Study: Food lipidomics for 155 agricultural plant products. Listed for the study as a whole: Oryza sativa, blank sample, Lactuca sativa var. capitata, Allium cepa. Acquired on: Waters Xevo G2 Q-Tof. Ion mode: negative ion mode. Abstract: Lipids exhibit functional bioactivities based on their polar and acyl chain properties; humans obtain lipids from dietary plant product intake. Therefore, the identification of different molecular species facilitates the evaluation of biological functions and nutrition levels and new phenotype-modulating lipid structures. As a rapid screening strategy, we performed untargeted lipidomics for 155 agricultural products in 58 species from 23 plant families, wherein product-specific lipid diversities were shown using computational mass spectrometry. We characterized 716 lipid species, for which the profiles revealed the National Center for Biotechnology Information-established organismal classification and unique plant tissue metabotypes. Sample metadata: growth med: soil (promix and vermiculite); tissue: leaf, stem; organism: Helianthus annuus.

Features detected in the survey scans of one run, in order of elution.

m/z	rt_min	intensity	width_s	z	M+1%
697.4766	11.00	5.6e2	5	-	-
110.0407	11.01	1.7e2	2	-	-
780.4477	11.01	1.6e2	4	-	-
939.5304	11.02	2.5e2	4	-	-
672.4690	11.02	6.8e2	3	1	50
134.0380	11.02	1.8e2	1	-	-
756.4453	11.03	2.9e2	1	-	-
219.8512	11.03	1.6e2	2	-	-
698.4907	11.04	3.1e2	1	-	-
138.0215	11.04	1.8e2	1	-	-
670.4507	11.04	4.3e2	1	-	-
148.0499	11.04	1.8e2	1	-	-
938.5448	11.05	2.5e2	1	1	81
124.0507	11.05	2.1e2	2	-	-
144.9250	11.06	2.0e2	1	-	-
142.8760	11.06	1.8e2	2	-	-
123.0555	11.06	2.2e2	3	-	-
146.9672	11.06	1.6e2	3	-	-
324.7157	11.07	2.4e2	1	-	-
127.0476	11.08	2.2e2	1	-	-
699.4852	11.08	3.7e2	1	-	-
109.0465	11.08	2.9e2	2	-	-
144.8824	11.09	3.7e2	4	-	-
187.9420	11.09	3.2e2	1	-	-
142.8823	11.09	2.6e2	2	-	-
157.9281	11.09	2.2e2	3	-	-
138.0166	11.09	2.1e2	3	-	-
485.2893	11.09	2.0e2	2	-	-
106.0413	11.10	2.1e2	4	-	-
672.4704	11.11	5.8e2	1	-	-
142.8841	11.11	2.5e2	3	-	-
739.4485	11.11	1.8e2	2	-	-
698.4874	11.12	2.5e2	3	-	-
201.9581	11.12	2.4e2	2	-	-
136.0462	11.12	2.3e2	2	-	-
670.4587	11.12	4.6e2	2	-	-
148.0510	11.12	2.4e2	4	-	-
692.4422	11.12	1.6e2	2	-	-
673.4839	11.13	3.8e2	8	-	-
951.4968	11.13	1.7e2	2	-	-
756.4468	11.13	2.3e2	3	-	-
937.5319	11.13	2.2e2	3	-	-
110.0344	11.14	2.2e2	2	-	-
320.7168	11.15	2.4e2	5	-	-
758.4718	11.15	1.7e2	6	-	-
156.9048	11.15	1.6e2	2	-	-
158.9750	11.15	7.1e2	8	-	-
320.7015	11.15	3.6e2	1	-	-
157.9287	11.15	3.0e2	1	-	-
197.8053	11.16	1.6e2	3	-	-
952.5048	11.17	2.1e2	1	-	-
769.4244	11.17	1.7e2	1	-	-
142.8814	11.17	2.4e2	2	-	-
694.4528	11.17	4.2e2	6	-	-
696.4674	11.18	4.9e2	2	-	-
734.4717	11.18	2.0e2	3	-	-
755.4354	11.18	1.9e2	2	-	-
699.4937	11.18	1.9e2	2	-	-
938.5232	11.18	3.4e2	4	-	-
106.0359	11.19	2.9e2	2	-	-
144.8819	11.20	4.1e2	2	-	-
322.7150	11.21	2.2e2	2	-	-
699.4996	11.22	2.9e2	2	-	-
769.4287	11.22	2.2e2	1	-	-
696.4789	11.22	7.2e2	3	-	-
123.0524	11.22	1.6e2	4	-	-
672.4692	11.22	6.3e2	6	-	-
377.2707	11.23	4.3e2	1	-	-
699.4887	11.23	2.7e2	3	-	-
757.4406	11.23	1.6e2	3	-	-
937.5326	11.24	2.6e2	3	-	-
670.4578	11.24	5.7e2	3	-	-
195.8146	11.24	1.6e2	2	-	-
694.4541	11.25	3.1e2	2	-	-
106.0391	11.25	3.8e2	1	-	-
150.0610	11.25	2.7e2	2	-	-
937.5176	11.26	2.3e2	3	-	-
142.8823	11.26	1.9e2	5	-	-
699.5022	11.27	2.8e2	2	-	-
793.4172	11.27	1.7e2	2	-	-
158.9750	11.27	7.6e2	9	-	-
691.4258	11.27	3.7e2	2	-	-
734.4624	11.28	2.8e2	2	-	-
763.4480	11.28	1.8e2	2	-	-
159.9745	11.28	3.3e2	1	-	-
754.4205	11.28	1.9e2	3	-	-
322.7160	11.29	3.0e2	1	-	-
106.0434	11.29	2.0e2	3	-	-
142.8811	11.29	2.6e2	1	-	-
756.4388	11.29	3.8e2	6	-	-
127.0496	11.29	1.8e2	2	-	-
870.6312	11.29	1.5e2	3	-	-
758.4620	11.30	1.8e2	2	-	-
320.7180	11.31	3.8e2	1	-	-
123.0562	11.31	3.4e2	3	-	-
793.4115	11.31	1.9e2	2	-	-
318.7213	11.32	2.9e2	2	-	-
937.5316	11.32	2.2e2	2	-	-
673.4745	11.32	4.2e2	4	-	-
842.6058	11.32	2.3e2	1	-	-
729.4141	11.33	1.9e2	1	-	-
670.4619	11.33	2.7e2	3	-	-
698.4906	11.34	3.8e2	2	-	-
106.0380	11.34	2.5e2	2	-	-
699.4957	11.34	2.9e2	2	-	-
144.8805	11.34	2.6e2	4	-	-
691.4295	11.34	2.5e2	3	-	-
134.0318	11.34	1.6e2	2	-	-
694.4595	11.35	2.9e2	3	-	-
756.4507	11.35	1.8e2	3	-	-
697.4841	11.37	5.1e2	3	-	-
673.4891	11.37	3.9e2	2	-	-
320.7180	11.37	2.4e2	2	-	-
146.9661	11.37	3.2e2	2	-	-
136.0505	11.37	2.4e2	1	-	-
142.8815	11.37	2.2e2	2	-	-
187.9426	11.37	1.6e2	3	-	-
123.0534	11.38	2.4e2	4	-	-
124.0523	11.38	1.9e2	3	-	-
780.4629	11.38	1.6e2	2	-	-
791.4112	11.39	2.2e2	3	-	-
669.4499	11.40	5.6e2	3	-	-
322.7080	11.40	3.0e2	1	-	-
756.4485	11.41	2.7e2	2	-	-
107.0246	11.41	2.6e2	1	-	-
182.8364	11.41	1.6e2	5	-	-
697.4754	11.41	7.0e2	2	-	-
197.8085	11.41	1.9e2	2	-	-
672.4675	11.42	7.0e2	5	-	-
673.4776	11.42	5.9e2	2	-	-
322.7138	11.42	3.2e2	1	-	-
318.7189	11.42	1.6e2	2	-	-
937.5360	11.43	1.8e2	3	-	-
699.4844	11.44	7.1e2	2	-	-
187.9354	11.44	2.0e2	3	-	-
670.4640	11.44	2.0e2	3	-	-
127.0490	11.45	2.3e2	1	-	-
123.0579	11.45	1.6e2	2	-	-
697.4949	11.46	4.0e2	2	-	-
142.8826	11.46	1.8e2	1	-	-
691.4314	11.46	4.0e2	2	-	-
780.4466	11.46	2.2e2	4	-	-
938.5388	11.46	1.8e2	2	-	-
197.8020	11.46	1.8e2	2	-	-
136.0502	11.47	2.3e2	4	-	-
729.4039	11.47	2.3e2	3	-	-
187.9440	11.47	1.8e2	2	-	-
669.4551	11.47	5.5e2	4	-	-
106.0375	11.47	2.0e2	2	-	-
324.7092	11.48	2.1e2	3	-	-
691.4372	11.48	6.2e2	1	-	-
696.4662	11.48	6.0e2	6	-	-
320.7221	11.48	3.9e2	3	-	-
670.4404	11.50	2.6e2	2	-	-
142.8816	11.50	3.6e2	2	-	-
734.4691	11.50	2.2e2	2	-	-
756.4458	11.50	1.8e2	2	-	-
142.8859	11.50	2.1e2	2	-	-
123.0539	11.50	1.6e2	3	-	-
699.4931	11.51	3.0e2	1	-	-
146.9652	11.52	2.2e2	1	-	-
793.4318	11.53	3.5e2	1	-	-
692.4381	11.53	2.0e2	3	-	-
670.4476	11.53	3.1e2	4	-	-
144.8839	11.53	2.5e2	2	-	-
107.0262	11.53	1.7e2	1	-	-
130.0470	11.53	1.7e2	2	-	-
694.4506	11.53	5.5e2	11	-	-
673.4765	11.53	3.8e2	4	-	-
322.7111	11.54	2.8e2	2	-	-
758.4688	11.54	2.3e2	5	-	-
485.2883	11.54	1.6e2	3	-	-
123.0546	11.54	3.6e2	1	-	-
134.0357	11.55	2.9e2	3	-	-
691.4429	11.55	2.7e2	2	-	-
137.0363	11.55	1.8e2	2	-	-
669.4572	11.56	7.0e2	1	-	-
729.4220	11.57	1.6e2	2	-	-
754.4265	11.57	2.4e2	2	-	-
698.4809	11.57	2.4e2	2	-	-
673.4659	11.58	5.7e2	2	-	-
137.0310	11.58	1.6e2	1	-	-
324.7151	11.59	2.4e2	1	-	-
734.4663	11.59	2.3e2	2	-	-
187.9449	11.59	2.2e2	1	-	-
142.8801	11.60	3.4e2	2	-	-
106.0430	11.60	2.9e2	2	-	-
197.8070	11.61	1.8e2	2	-	-
180.8369	11.61	6.9e2	2	-	-
123.0577	11.62	2.4e2	3	-	-
670.4517	11.62	3.1e2	2	-	-
106.0399	11.62	2.3e2	2	-	-
148.0498	11.62	1.7e2	2	-	-
937.5278	11.63	3.1e2	4	-	-
791.4150	11.63	3.0e2	1	-	-
144.8806	11.63	2.9e2	2	-	-
322.7158	11.63	2.4e2	5	-	-
699.4937	11.63	2.4e2	3	-	-
124.0514	11.63	1.9e2	1	-	-
692.4466	11.63	1.9e2	2	-	-
134.0367	11.64	5.8e2	2	-	-
673.4839	11.64	3.4e2	3	-	-
142.8829	11.64	3.1e2	2	-	-
324.7142	11.64	2.8e2	1	-	-
669.4515	11.65	5.8e2	4	-	-
697.4711	11.65	4.6e2	4	-	-
760.4843	11.65	2.3e2	2	-	-
318.7185	11.66	2.6e2	2	-	-
698.4768	11.66	2.6e2	1	-	-
669.4459	11.66	7.3e2	2	-	-
142.8764	11.67	1.7e2	3	-	-
158.9753	11.67	6.5e2	4	-	-
146.9624	11.67	1.7e2	3	-	-
729.4201	11.67	1.6e2	2	-	-
696.4673	11.68	6.3e2	2	-	-
672.4597	11.68	5.2e2	2	-	-
485.2868	11.68	2.8e2	1	-	-
144.8814	11.68	3.9e2	2	-	-
320.7196	11.68	2.4e2	2	-	-
673.4744	11.69	4.8e2	3	-	-
937.5158	11.69	2.6e2	1	-	-
226.9009	11.69	2.2e2	1	-	-
780.4510	11.69	1.6e2	3	-	-
123.0551	11.69	3.1e2	1	-	-
756.4303	11.69	2.2e2	2	-	-
146.9654	11.69	1.8e2	3	-	-
694.4496	11.70	4.5e2	3	-	-
698.4919	11.70	2.6e2	2	-	-
124.0507	11.70	1.8e2	2	-	-
130.0401	11.70	2.7e2	2	-	-
699.4867	11.70	2.5e2	2	-	-
219.8414	11.70	2.3e2	1	-	-
136.0540	11.70	2.1e2	1	-	-
756.4456	11.70	2.1e2	3	-	-
106.0398	11.70	2.0e2	3	-	-
158.9721	11.72	7.4e2	2	-	-
322.7117	11.72	3.9e2	3	-	-
109.0386	11.72	7.5e2	5	-	-
144.8814	11.72	2.3e2	2	-	-
938.5371	11.72	2.0e2	3	-	-
187.9429	11.73	2.0e2	1	-	-
109.0348	11.73	4.6e2	3	-	-
197.8048	11.74	2.2e2	4	-	-
187.9390	11.74	1.8e2	1	-	-
696.4739	11.75	3.9e2	3	-	-
670.4430	11.76	4.2e2	3	-	-
127.0494	11.76	2.4e2	3	-	-
763.4571	11.76	1.8e2	1	-	-
106.0348	11.76	1.8e2	1	-	-
870.6233	11.76	1.8e2	3	-	-
757.4373	11.77	1.8e2	2	-	-
672.4586	11.77	6.1e2	2	-	-
937.5103	11.77	3.2e2	2	-	-
698.4797	11.77	2.1e2	2	-	-
320.7081	11.78	3.1e2	2	-	-
694.4533	11.78	6.9e2	2	-	-
758.4673	11.78	2.5e2	2	-	-
692.4269	11.78	1.8e2	1	-	-
793.4412	11.79	2.3e2	2	-	-
937.5377	11.79	2.4e2	2	-	-
485.2756	11.79	2.0e2	3	-	-
139.0072	11.80	1.8e2	1	-	-
673.4823	11.81	6.2e2	2	-	-
672.4717	11.81	5.1e2	6	-	-
144.8808	11.81	3.6e2	6	-	-
322.7102	11.81	4.2e2	2	-	-
755.4277	11.81	1.7e2	2	-	-
769.4457	11.82	3.5e2	2	-	-
758.4537	11.82	3.1e2	1	-	-
780.4594	11.82	1.8e2	1	-	-
144.8762	11.82	3.3e2	2	-	-
696.4634	11.82	5.8e2	5	-	-
694.4438	11.82	5.2e2	2	-	-
134.0347	11.82	1.7e2	3	-	-
123.0510	11.82	1.6e2	2	-	-
691.4358	11.83	3.3e2	8	-	-
751.4041	11.83	1.5e2	4	-	-
670.4464	11.84	2.4e2	3	-	-
698.4877	11.85	3.6e2	2	-	-
106.0371	11.86	2.3e2	3	-	-
673.4797	11.86	5.6e2	1	-	-
127.0472	11.86	3.2e2	1	-	-
699.4917	11.86	2.7e2	2	-	-
320.7206	11.86	2.3e2	4	-	-
669.4534	11.87	6.1e2	2	1	43
734.4586	11.88	2.8e2	2	-	-
146.9683	11.88	2.0e2	1	-	-
110.0366	11.88	1.8e2	2	-	-
673.4759	11.89	2.8e2	2	-	-
158.9738	11.90	6.6e2	12	-	-
732.4341	11.90	1.8e2	2	-	-
318.7177	11.91	1.9e2	2	-	-
699.5001	11.91	2.5e2	2	-	-
197.8110	11.92	2.2e2	2	-	-
324.7107	11.92	1.7e2	1	-	-
698.4815	11.93	3.1e2	2	-	-
187.9450	11.93	2.3e2	2	-	-
672.4697	11.93	5.5e2	3	-	-
106.0414	11.93	3.3e2	2	-	-
673.4878	11.93	2.7e2	1	-	-
938.5398	11.93	2.2e2	2	-	-
696.4572	11.94	3.7e2	2	-	-
123.0577	11.94	2.9e2	3	-	-
148.0517	11.94	1.8e2	2	-	-
146.8783	11.94	1.6e2	1	-	-
195.8039	11.95	2.4e2	2	-	-
696.4683	11.95	6.0e2	6	-	-
699.4890	11.95	3.6e2	1	-	-
791.4155	11.95	2.3e2	2	-	-
793.4191	11.95	2.2e2	1	-	-
320.7203	11.96	2.1e2	3	-	-
753.4379	11.96	2.1e2	1	-	-
197.8103	11.96	1.9e2	4	-	-
127.0464	11.96	2.4e2	1	-	-
142.8830	11.98	3.5e2	1	-	-
322.7150	11.98	2.8e2	4	-	-
757.4597	11.98	2.2e2	1	-	-
755.4282	11.98	1.7e2	2	-	-
670.4607	11.99	2.6e2	2	-	-
144.8806	11.99	2.4e2	3	-	-
123.0576	11.99	2.8e2	1	-	-
101.9333	12.00	4.2e2	1	-	-
137.0093	12.00	3.5e2	2	-	-
121.0377	12.00	2.0e2	1	-	-
937.5525	12.00	1.9e2	3	-	-
195.8075	12.01	2.3e2	1	-	-
187.9451	12.01	1.7e2	5	-	-
139.0101	12.01	3.9e2	1	-	-
815.3997	12.02	1.9e2	2	-	-
696.4675	12.02	7.4e2	2	-	-
111.0170	12.02	2.2e2	1	-	-
938.5446	12.02	2.1e2	5	-	-
937.5361	12.03	2.0e2	2	-	-
182.8316	12.03	1.6e2	3	-	-
324.7138	12.03	2.6e2	2	-	-
793.4426	12.03	2.5e2	2	-	-
124.0530	12.03	2.1e2	2	-	-
320.7122	12.03	1.9e2	2	-	-
756.4538	12.04	3.7e2	3	-	-
148.0518	12.04	1.9e2	3	-	-
197.8074	12.04	1.6e2	2	-	-
756.4441	12.04	4.6e2	3	-	-
673.4896	12.05	3.1e2	2	1	24
699.5026	12.05	3.0e2	2	-	-
754.4463	12.06	1.7e2	2	-	-
144.8805	12.06	2.2e2	2	-	-
106.0451	12.07	1.9e2	3	-	-
320.7212	12.08	3.2e2	2	-	-
123.0184	12.08	1.9e2	3	-	-
698.4930	12.08	1.6e2	2	-	-
109.0384	12.08	5.3e2	1	-	-
673.4777	12.08	3.2e2	3	-	-
286.7470	12.08	3.0e2	2	-	-
754.4368	12.08	1.6e2	2	-	-
691.4443	12.09	3.0e2	4	-	-
142.8833	12.09	2.4e2	2	-	-
120.0534	12.09	2.2e2	2	-	-
107.0216	12.09	1.7e2	1	-	-
187.9408	12.10	2.0e2	2	-	-
696.4665	12.11	6.5e2	6	-	-
729.4098	12.12	2.8e2	2	-	-
951.5213	12.12	1.6e2	2	-	-
485.2851	12.12	2.0e2	2	-	-
734.4720	12.13	2.5e2	2	-	-
697.4809	12.13	7.0e2	4	-	-
144.8790	12.13	2.6e2	1	-	-
187.9412	12.13	2.0e2	2	-	-
758.4593	12.14	1.7e2	3	-	-
672.4685	12.14	7.1e2	6	-	-
127.0504	12.14	3.6e2	1	-	-
142.8845	12.15	2.3e2	2	-	-
769.4312	12.15	2.3e2	2	-	-
320.7108	12.15	1.8e2	4	-	-
144.8809	12.16	2.4e2	2	-	-
322.7191	12.16	2.4e2	2	-	-
201.9598	12.16	2.0e2	2	-	-
231.9289	12.16	1.6e2	2	-	-
694.4645	12.17	4.8e2	1	-	-
673.4786	12.17	4.6e2	1	-	-
195.8088	12.17	2.0e2	3	-	-
699.5033	12.17	4.8e2	1	-	-
670.4442	12.17	2.5e2	1	-	-
739.4424	12.17	2.9e2	2	-	-
952.5185	12.18	2.2e2	3	-	-
123.0532	12.18	2.2e2	2	-	-
146.9659	12.20	2.6e2	1	-	-
134.0356	12.20	2.0e2	3	-	-
937.5393	12.20	2.6e2	1	-	-
691.4270	12.20	2.1e2	2	-	-
107.0238	12.20	2.0e2	4	-	-
106.0376	12.21	2.8e2	2	-	-
159.9750	12.21	1.7e2	2	-	-
694.4521	12.21	6.2e2	1	-	-
322.7187	12.23	2.3e2	4	-	-
670.4620	12.23	4.8e2	1	-	-
734.4801	12.23	2.8e2	1	-	-
320.7134	12.23	1.9e2	1	-	-
673.4644	12.24	3.4e2	3	-	-
692.4487	12.24	1.8e2	4	-	-
673.4829	12.25	5.0e2	2	-	-
